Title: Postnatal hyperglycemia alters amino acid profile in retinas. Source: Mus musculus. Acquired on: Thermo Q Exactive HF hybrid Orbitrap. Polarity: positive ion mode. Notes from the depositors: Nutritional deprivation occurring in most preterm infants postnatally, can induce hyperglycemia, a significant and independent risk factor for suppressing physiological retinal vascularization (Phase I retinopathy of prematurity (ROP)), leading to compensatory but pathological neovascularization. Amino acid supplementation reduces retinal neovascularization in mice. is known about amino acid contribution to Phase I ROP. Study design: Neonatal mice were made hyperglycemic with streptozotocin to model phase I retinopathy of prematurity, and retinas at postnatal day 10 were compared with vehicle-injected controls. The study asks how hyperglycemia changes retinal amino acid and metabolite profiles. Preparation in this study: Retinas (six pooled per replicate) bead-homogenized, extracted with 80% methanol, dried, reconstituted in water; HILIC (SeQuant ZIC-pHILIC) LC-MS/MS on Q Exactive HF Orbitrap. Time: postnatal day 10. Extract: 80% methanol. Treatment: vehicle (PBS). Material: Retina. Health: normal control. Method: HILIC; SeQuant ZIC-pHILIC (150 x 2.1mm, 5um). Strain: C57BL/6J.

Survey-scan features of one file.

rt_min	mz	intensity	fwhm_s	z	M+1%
5.58	282.191	5.4e4	33	-	-
5.58	254.102	5.3e4	25	-	-
5.58	212.152	4.2e4	8	-	-
5.58	136.076	3.6e4	26	-	-
5.60	198.025	1.0e5	15	-	-
5.60	173.081	5.4e4	29	-	-
5.60	334.112	4.0e4	23	-	-
5.60	178.980	3.8e4	19	-	-
5.60	172.972	3.2e4	15	-	-
5.65	164.037	4.8e4	24	-	-
5.65	131.064	3.2e4	13	-	-
5.67	234.158	8.2e4	23	-	-
5.67	206.084	7.0e4	26	-	-
5.69	128.071	1.9e5	29	-	-
5.69	170.081	7.2e4	25	-	-
5.69	85.029	6.8e4	35	-	-
5.69	117.066	6.2e4	18	-	-
5.69	100.040	5.5e4	20	-	-
5.69	234.161	5.4e4	27	-	-
5.69	120.066	3.3e4	26	-	-
5.71	224.092	2.0e5	22	-	-
5.71	275.160	4.9e4	29	-	-
5.71	253.093	3.5e4	16	-	-
5.78	178.053	2.9e5	21	1	6
5.81	206.048	4.8e4	21	-	-
5.83	134.055	2.4e5	11	-	-
5.85	133.998	1.8e5	9	-	-
5.87	268.104	2.7e5	22	1	11
5.87	134.000	2.5e5	15	1	6
5.87	235.012	4.5e4	18	-	-
5.87	176.037	3.4e4	46	-	-
5.90	135.026	1.9e5	18	-	-
5.90	177.991	1.6e5	19	-	-
5.90	135.024	8.1e4	20	-	-
5.90	219.134	5.4e4	34	-	-
5.90	134.111	4.6e4	7	-	-
5.90	389.078	4.3e4	16	-	-
5.90	217.983	4.3e4	23	-	-
5.92	199.973	1.3e5	22	-	-
5.92	283.955	3.3e4	25	-	-
5.92	89.022	3.2e4	16	-	-
5.95	91.026	4.0e5	18	-	-
5.95	100.022	1.8e5	18	-	-
5.97	209.041	1.5e5	26	-	-
5.97	257.113	1.4e5	20	1	14
5.97	137.031	4.8e4	19	-	-
5.97	332.992	4.7e4	15	-	-
5.97	213.030	4.1e4	23	-	-
5.97	192.014	4.0e4	24	-	-
5.97	180.102	3.6e4	24	-	-
5.97	145.014	3.0e4	5	-	-
5.99	88.037	7.8e4	18	-	-
5.99	264.144	3.5e4	23	-	-
5.99	179.061	3.4e4	19	-	-
6.01	185.111	1.0e5	31	-	-
6.01	73.077	8.7e4	8	-	-
6.01	101.071	4.6e4	15	-	-
6.01	148.043	4.2e4	5	-	-
6.01	168.069	3.3e4	13	-	-
6.03	258.108	1.5e5	20	1	12
6.03	260.160	5.5e4	28	-	-
6.05	220.176	2.1e5	12	1	10
6.05	242.167	4.1e4	21	-	-
6.05	200.139	3.3e4	26	-	-
6.05	145.013	3.3e4	47	-	-
6.08	136.090	1.9e5	8	-	-
6.08	234.982	6.9e4	24	-	-
6.08	172.133	3.2e4	38	-	-
6.10	258.073	1.5e5	20	1	11
6.10	461.211	1.2e5	16	1	21
6.10	274.164	1.2e5	24	-	-
6.10	453.188	8.1e4	24	1	20
6.10	238.107	7.7e4	21	-	-
6.10	346.073	5.5e4	21	-	-
6.10	323.181	4.5e4	20	-	-
6.10	333.109	3.8e4	21	-	-
6.10	316.150	3.1e4	34	-	-
6.12	264.081	1.8e5	21	1	14
6.12	314.091	9.5e4	21	-	-
6.12	247.111	4.8e4	23	-	-
6.12	144.950	3.2e4	50	-	-
6.15	202.107	4.3e5	21	1	8
6.15	136.033	3.0e5	15	-	-
6.15	246.114	9.9e4	21	-	-
6.17	242.113	2.6e5	20	1	10
6.17	220.178	1.9e5	15	1	10
6.17	184.097	1.8e5	21	1	9
6.17	311.127	1.0e5	21	-	-
6.17	324.091	8.4e4	23	-	-
6.17	286.063	3.2e4	13	-	-
6.19	220.060	2.1e5	11	1	10
6.19	355.172	1.5e5	12	-	-
6.19	222.124	5.6e4	21	-	-
6.19	180.077	4.1e4	16	-	-
6.19	304.074	3.5e4	19	-	-
6.19	172.060	3.1e4	19	-	-
6.21	215.139	3.2e5	47	-	-
6.21	160.097	1.8e5	25	-	-
6.21	127.073	1.3e5	56	-	-
6.21	139.018	1.0e5	51	-	-
